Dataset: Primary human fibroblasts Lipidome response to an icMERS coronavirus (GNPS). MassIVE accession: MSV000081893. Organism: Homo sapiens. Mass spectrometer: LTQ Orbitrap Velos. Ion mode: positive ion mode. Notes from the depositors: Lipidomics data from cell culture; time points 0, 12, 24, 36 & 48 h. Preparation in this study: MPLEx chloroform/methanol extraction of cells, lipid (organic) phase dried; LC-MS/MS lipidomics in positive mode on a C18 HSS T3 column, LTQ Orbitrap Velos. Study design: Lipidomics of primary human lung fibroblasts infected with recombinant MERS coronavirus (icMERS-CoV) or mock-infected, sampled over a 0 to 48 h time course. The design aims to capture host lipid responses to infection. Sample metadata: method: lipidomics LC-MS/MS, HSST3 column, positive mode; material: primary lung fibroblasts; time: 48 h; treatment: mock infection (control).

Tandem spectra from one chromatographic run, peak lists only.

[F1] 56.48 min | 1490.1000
603.608	67
604.620	100
605.611	44
744.608	38
745.655	66
746.640	31

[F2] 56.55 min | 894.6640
91.052	5
94.054	5
106.903	4
148.112	11
158.114	5
184.073	100
185.077	15
246.091	11
261.099	20
292.131	7
327.925	4
629.443	5
630.847	5
649.515	11

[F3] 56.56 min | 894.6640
638.906	15
639.793	50
649.626	21
709.728	80
753.805	33
762.796	42
763.730	100
773.695	39
835.707	14
836.743	94
837.839	39
862.799	12
876.959	45
877.837	39

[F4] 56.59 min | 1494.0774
392.306	15
603.647	100
627.640	13
726.634	9
732.681	17
733.811	17
734.693	57
744.603	54
750.731	64
760.682	70
761.775	13
768.659	10
774.752	11
994.975	11

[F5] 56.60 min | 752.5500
359.313	13
360.286	21
361.290	17
364.286	13
365.290	18
366.281	8
388.287	8
390.289	21
391.283	8
392.321	50
393.322	75
394.313	38
611.627	100
734.675	59

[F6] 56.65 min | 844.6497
106.905	6
151.855	6
184.073	100
218.056	22
246.088	11
267.722	5
281.247	14
283.262	13
303.965	6
307.262	7
309.281	12
685.293	6
782.477	7

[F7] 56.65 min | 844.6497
184.046	7
246.094	4
283.296	6
309.302	10
589.596	11
659.708	91
703.728	32
785.775	8
786.755	100
826.831	11

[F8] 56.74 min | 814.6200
184.073	100
185.076	23
186.077	10

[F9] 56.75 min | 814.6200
184.070	100
185.062	27
186.042	11
673.654	7
755.631	13
771.627	9

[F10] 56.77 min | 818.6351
184.022	43
563.650	12
633.669	100
677.644	70
758.749	4
759.702	17
760.729	9
775.680	5
800.854	6

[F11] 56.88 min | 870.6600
95.085	4
184.073	18
246.088	7
307.262	71
309.278	100

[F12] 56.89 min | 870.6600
307.310	77
309.295	100
309.938	5
685.719	8
729.834	17
812.769	6
852.783	8

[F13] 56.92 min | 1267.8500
369.367	27
459.308	21
561.578	29
657.736	21
924.663	30
959.068	42
960.990	20
976.504	34
1121.093	20
1136.145	28
1155.934	45
1216.429	34
1250.261	100
1251.180	50

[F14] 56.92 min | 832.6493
146.981	24
184.073	100
627.533	8
649.514	47
773.504	7

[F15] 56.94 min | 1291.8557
584.676	6
602.733	8
686.639	6
836.921	7
927.002	5
985.041	5
997.904	14
998.932	62
999.922	93
1000.843	100
1036.124	6
1089.001	8
1235.817	6
1273.976	17

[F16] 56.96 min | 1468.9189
603.808	21
604.686	22
627.666	18
718.813	23
719.739	44
720.846	42
724.609	21
734.739	100
735.754	31
748.674	24
749.741	40
750.740	32
751.733	20
1451.322	28

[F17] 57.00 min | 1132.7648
309.331	50
526.467	13
528.484	24
529.459	15
530.710	12
867.125	13
985.074	17
991.407	15
1020.901	22
1034.146	15
1072.904	13
1101.095	20
1103.800	16
1115.017	100

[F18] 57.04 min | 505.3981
235.026	9
253.205	8
266.318	14
267.304	8
283.188	6
337.374	6
379.409	8
393.450	10
447.463	8
449.441	14
473.579	8
486.721	8
487.536	100
488.553	10

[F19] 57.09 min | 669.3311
277.329	9
295.308	83
340.031	27
613.611	6
650.746	24
652.221	100

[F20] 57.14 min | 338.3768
123.097	5
212.140	10
320.314	30
321.370	100
322.888	4

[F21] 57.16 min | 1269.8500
309.375	36
361.424	21
476.327	45
620.253	36
811.143	39
835.000	22
837.592	70
939.898	29
1157.758	28
1199.196	25
1212.180	58
1226.161	42
1252.052	100
1253.175	33

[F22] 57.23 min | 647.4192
479.233	18
535.296	83
591.359	100
647.422	57

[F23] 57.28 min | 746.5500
184.046	100
185.021	11
603.676	6
604.637	10
605.607	52

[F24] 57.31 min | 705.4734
184.095	100
185.066	9
227.235	15
311.337	22
312.339	6
364.308	11
365.348	15
366.410	12
563.625	8
564.676	11
647.652	9
649.543	12
686.674	25
687.716	29

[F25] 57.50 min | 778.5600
184.053	10
385.319	22
386.334	34
387.327	22
389.394	15
390.330	37
392.353	72
393.351	100
394.321	55
637.745	5
759.711	10
760.690	53

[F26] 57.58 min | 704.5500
184.073	100
185.077	6
313.272	7
314.276	10
315.277	5
339.288	48
340.291	81
341.294	54
364.261	7
365.263	14
366.266	5
563.533	4

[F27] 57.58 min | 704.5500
184.037	7
339.311	17
340.297	30
341.288	19
364.287	67
365.294	100
366.291	55
390.289	8
391.374	14
392.320	9
563.575	9
685.769	6
686.612	33

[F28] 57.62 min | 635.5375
307.308	28
523.347	11
579.450	100
617.676	10
618.601	7

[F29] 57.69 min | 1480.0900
385.301	14
392.342	29
393.324	14
702.710	15
703.730	18
720.773	81
734.734	22
746.737	25
760.778	60
761.759	14
774.823	17
776.670	54
777.709	100
778.736	75

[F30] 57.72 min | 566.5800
547.725	6
548.719	100
549.673	31
